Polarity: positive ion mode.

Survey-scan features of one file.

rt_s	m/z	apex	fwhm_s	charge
43	215.910	7.1e1	4	-
43	615.810	6.6e1	3	1
43	450.876	6.5e1	4	-
43	525.863	6.5e1	3	-
43	452.875	6.3e1	2	-
43	556.819	6.0e1	3	-
43	483.821	5.7e1	3	-
43	327.880	5.6e1	3	-
43	757.766	5.6e1	3	-
43	498.873	5.4e1	3	-
43	784.753	4.5e1	3	-
43	868.764	4.4e1	3	-
43	785.749	4.3e1	4	-
43	753.783	4.2e1	3	-
43	123.048	3.6e1	4	-
43	787.748	3.3e1	4	-
43	367.860	3.3e1	3	-
43	726.813	3.1e1	3	-
43	901.714	3.0e1	4	-
43	872.713	3.0e1	2	-
43	842.734	2.9e1	4	-
43	898.712	2.2e1	3	-
43	329.885	2.1e1	4	-
43	310.878	1.5e1	3	-
43	256.930	7.0e1	3	-
43	386.895	6.0e1	4	-
43	301.886	4.8e1	3	-
43	497.879	4.2e1	4	-
43	117.952	3.9e1	4	-
43	475.751	3.8e1	4	-
43	110.320	3.7e1	3	-
43	105.008	3.6e1	4	-
43	241.992	3.1e1	3	-
43	482.829	3.1e1	4	-
43	110.683	2.8e1	3	-
43	328.880	2.4e1	3	-
43	354.916	2.2e1	4	-
43	705.719	1.9e1	4	-
43	1015.682	1.9e1	3	-
43	570.796	1.6e1	3	-
